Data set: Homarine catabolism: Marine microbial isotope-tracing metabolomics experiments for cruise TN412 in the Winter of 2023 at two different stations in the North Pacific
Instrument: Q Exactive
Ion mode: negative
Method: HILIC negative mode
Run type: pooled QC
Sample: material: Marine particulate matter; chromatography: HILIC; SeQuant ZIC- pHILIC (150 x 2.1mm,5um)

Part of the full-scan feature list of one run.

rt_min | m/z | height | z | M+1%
10.47 | 116.892 | 3.5e4 | - | -
10.47 | 172.948 | 3.4e4 | - | -
10.47 | 293.176 | 3.2e4 | - | -
10.47 | 136.862 | 3.2e4 | - | -
10.47 | 157.011 | 3.1e4 | - | -
10.47 | 175.072 | 2.7e4 | - | -
10.49 | 96.921 | 1.7e5 | - | -
10.49 | 330.919 | 1.3e5 | 1 | 34
10.49 | 312.909 | 1.3e5 | - | -
10.49 | 140.872 | 1.0e5 | - | -
10.49 | 328.169 | 4.6e4 | - | -
10.49 | 114.895 | 4.5e4 | - | -
10.49 | 96.959 | 4.4e4 | - | -
10.49 | 176.836 | 4.2e4 | - | -
10.49 | 166.835 | 3.3e4 | - | -
10.50 | 133.886 | 1.4e5 | - | -
10.50 | 406.903 | 1.2e5 | - | -
10.50 | 128.998 | 7.6e4 | - | -
10.50 | 158.908 | 7.2e4 | - | -
10.50 | 214.937 | 6.6e4 | - | -
10.50 | 223.029 | 5.4e4 | - | -
10.50 | 167.091 | 4.8e4 | - | -
10.50 | 111.926 | 3.7e4 | - | -
10.50 | 216.934 | 3.2e4 | - | -
10.52 | 169.098 | 1.1e5 | - | -
10.52 | 348.889 | 6.4e4 | - | -
10.52 | 314.906 | 5.5e4 | - | -
10.52 | 152.883 | 5.3e4 | - | -
10.52 | 215.010 | 2.7e4 | - | -
10.53 | 106.040 | 2.6e5 | - | -
10.53 | 108.901 | 1.5e5 | - | -
10.53 | 148.863 | 8.3e4 | - | -
10.53 | 275.078 | 4.4e4 | - | -
10.53 | 329.923 | 3.3e4 | - | -
10.53 | 283.630 | 3.1e4 | - | -
10.53 | 137.891 | 3.0e4 | - | -
10.55 | 132.899 | 3.9e4 | - | -
10.55 | 247.082 | 3.2e4 | - | -
10.55 | 123.881 | 2.0e4 | - | -
10.56 | 214.082 | 9.4e4 | - | -
10.56 | 143.045 | 4.7e4 | - | -
10.56 | 188.847 | 3.8e4 | - | -
10.58 | 110.898 | 1.1e5 | - | -
10.58 | 132.867 | 1.1e5 | - | -
10.58 | 127.050 | 4.4e4 | - | -
10.58 | 179.034 | 4.4e4 | - | -
10.58 | 135.970 | 2.9e4 | - | -
10.58 | 107.049 | 1.6e4 | - | -
10.59 | 146.866 | 2.6e5 | - | -
10.59 | 144.869 | 2.5e5 | - | -
10.59 | 149.045 | 5.7e4 | - | -
10.59 | 61.036 | 4.7e4 | - | -
10.59 | 306.013 | 4.0e4 | - | -
10.61 | 346.892 | 9.7e4 | - | -
10.61 | 155.011 | 7.2e4 | - | -
10.61 | 188.092 | 3.7e4 | - | -
10.61 | 75.993 | 2.2e4 | - | -
10.63 | 114.935 | 2.8e4 | - | -
10.66 | 105.018 | 4.5e4 | - | -
10.66 | 138.032 | 2.5e4 | - | -
10.66 | 195.811 | 1.9e4 | - | -
10.67 | 172.957 | 2.7e4 | - | -
10.69 | 61.027 | 3.8e4 | - | -
10.69 | 100.003 | 2.0e4 | - | -
10.70 | 99.008 | 2.2e4 | - | -
10.73 | 61.017 | 6.8e4 | - | -
10.73 | 157.011 | 2.5e4 | - | -
10.75 | 198.954 | 3.9e4 | - | -
10.75 | 94.956 | 3.2e4 | - | -
10.75 | 187.061 | 2.4e4 | - | -
10.78 | 253.093 | 2.2e4 | - | -
10.80 | 291.067 | 5.7e4 | - | -
10.81 | 289.070 | 1.5e5 | - | -
10.81 | 61.002 | 7.5e4 | - | -
10.81 | 252.942 | 1.7e4 | - | -
10.83 | 181.071 | 5.5e4 | - | -
10.83 | 164.038 | 2.2e4 | - | -
10.83 | 171.019 | 2.1e4 | - | -
10.83 | 212.017 | 1.6e4 | - | -
10.84 | 217.048 | 2.1e5 | - | -
10.84 | 284.268 | 2.0e4 | - | -
10.84 | 195.810 | 1.4e4 | - | -
10.86 | 199.170 | 2.1e4 | - | -
10.87 | 268.914 | 2.0e4 | - | -
10.87 | 161.045 | 1.5e4 | - | -
10.89 | 219.045 | 7.3e4 | - | -
10.89 | 218.051 | 1.9e4 | - | -
10.89 | 377.086 | 1.9e4 | - | -
10.89 | 148.112 | 1.4e4 | - | -
10.92 | 83.024 | 1.2e5 | - | -
10.92 | 65.013 | 3.4e4 | - | -
10.92 | 91.029 | 2.7e4 | - | -
10.92 | 145.050 | 2.5e4 | - | -
10.92 | 838.007 | 2.0e4 | - | -
10.97 | 207.030 | 1.6e4 | - | -
10.97 | 226.926 | 1.4e4 | - | -
11.00 | 154.017 | 1.1e5 | - | -
11.00 | 288.877 | 4.9e4 | - | -
11.00 | 327.120 | 2.8e4 | - | -
11.00 | 93.020 | 2.8e4 | - | -
11.00 | 100.003 | 2.7e4 | - | -
11.00 | 143.071 | 1.6e4 | - | -
11.00 | 72.008 | 1.6e4 | - | -
11.02 | 61.027 | 2.1e4 | - | -
11.02 | 86.024 | 1.4e4 | - | -
11.03 | 114.019 | 1.6e4 | - | -
11.03 | 156.911 | 1.6e4 | - | -
11.03 | 137.891 | 1.4e4 | - | -
11.05 | 286.880 | 6.1e4 | - | -
11.05 | 99.925 | 2.0e4 | - | -
11.05 | 187.061 | 1.0e4 | - | -
11.06 | 167.020 | 1.8e5 | - | -
11.06 | 89.023 | 1.4e5 | - | -
11.06 | 148.891 | 2.1e4 | - | -
11.06 | 355.985 | 1.9e4 | - | -
11.06 | 113.023 | 1.9e4 | - | -
11.08 | 191.056 | 7.1e4 | - | -
11.08 | 149.045 | 5.1e4 | - | -
11.08 | 215.010 | 3.6e4 | - | -
11.09 | 106.040 | 1.6e5 | - | -
11.09 | 171.019 | 2.0e4 | - | -
11.09 | 137.035 | 9.7e3 | - | -
11.11 | 87.008 | 1.5e5 | - | -
11.11 | 157.010 | 4.5e4 | - | -
11.11 | 68.013 | 1.9e4 | - | -
11.11 | 161.045 | 1.6e4 | - | -
11.11 | 408.988 | 1.4e4 | - | -
11.13 | 135.029 | 2.3e5 | - | -
11.13 | 65.013 | 2.4e4 | - | -
11.13 | 123.880 | 1.3e4 | - | -
11.13 | 167.013 | 1.0e4 | - | -
11.14 | 245.043 | 2.1e5 | 1 | 8
11.14 | 173.081 | 3.8e4 | - | -
11.14 | 137.024 | 1.7e4 | - | -
11.16 | 78.918 | 1.7e5 | - | -
11.16 | 61.998 | 2.4e4 | - | -
11.16 | 212.132 | 9.9e3 | - | -
11.17 | 112.985 | 1.8e5 | - | -
11.17 | 160.061 | 1.5e4 | - | -
11.17 | 143.034 | 1.1e4 | - | -
11.19 | 167.078 | 1.7e5 | - | -
11.19 | 131.889 | 1.7e5 | - | -
11.19 | 149.067 | 3.6e4 | - | -
11.19 | 199.005 | 2.9e4 | - | -
11.19 | 488.493 | 1.5e4 | - | -
11.19 | 247.061 | 1.3e4 | - | -
11.19 | 165.078 | 1.2e4 | - | -
11.20 | 203.056 | 6.8e4 | - | -
11.20 | 166.075 | 4.1e4 | - | -
11.20 | 208.902 | 2.3e4 | - | -
11.20 | 61.036 | 2.3e4 | - | -
11.20 | 217.030 | 1.2e4 | - | -
11.22 | 250.977 | 4.2e4 | - | -
11.22 | 838.673 | 2.5e4 | 3 | 86
11.22 | 837.341 | 2.5e4 | - | -
11.22 | 381.488 | 2.3e4 | - | -
11.22 | 461.992 | 2.3e4 | - | -
11.22 | 382.486 | 1.8e4 | - | -
11.22 | 328.169 | 1.6e4 | - | -
11.22 | 110.916 | 1.6e4 | - | -
11.22 | 277.093 | 1.4e4 | - | -
11.24 | 838.006 | 4.4e4 | 1 | 50
11.24 | 357.982 | 2.9e4 | - | -
11.24 | 597.496 | 2.1e4 | - | -
11.24 | 407.990 | 2.0e4 | - | -
11.24 | 332.479 | 1.8e4 | - | -
11.24 | 252.974 | 1.3e4 | - | -
11.24 | 783.671 | 1.2e4 | - | -
11.25 | 106.040 | 2.2e5 | - | -
11.25 | 193.979 | 2.2e5 | - | -
11.25 | 356.984 | 5.4e4 | - | -
11.25 | 106.922 | 5.2e4 | - | -
11.25 | 409.987 | 3.9e4 | - | -
11.25 | 286.107 | 3.2e4 | - | -
11.25 | 695.334 | 2.9e4 | - | -
11.25 | 515.993 | 2.7e4 | - | -
11.25 | 383.485 | 2.5e4 | - | -
11.25 | 460.993 | 2.4e4 | - | -
11.25 | 490.490 | 2.0e4 | - | -
11.25 | 640.999 | 1.7e4 | - | -
11.25 | 621.998 | 1.6e4 | - | -
11.25 | 697.997 | 1.6e4 | - | -
11.25 | 487.495 | 1.1e4 | - | -
11.27 | 89.969 | 2.2e5 | - | -
11.27 | 123.948 | 6.4e4 | - | -
11.27 | 329.483 | 5.8e4 | - | -
11.27 | 328.485 | 5.6e4 | - | -
11.27 | 330.482 | 5.2e4 | - | -
11.27 | 98.973 | 4.3e4 | - | -
11.27 | 355.985 | 4.2e4 | - | -
11.27 | 299.986 | 4.1e4 | - | -
11.27 | 199.970 | 4.0e4 | - | -
11.27 | 91.966 | 3.9e4 | - | -
11.27 | 246.983 | 3.7e4 | - | -
11.27 | 127.942 | 2.8e4 | - | -
11.27 | 305.977 | 2.6e4 | - | -
11.27 | 327.486 | 2.3e4 | - | -
11.27 | 622.998 | 2.0e4 | - | -
11.27 | 61.998 | 1.8e4 | - | -
11.27 | 677.001 | 1.6e4 | - | -
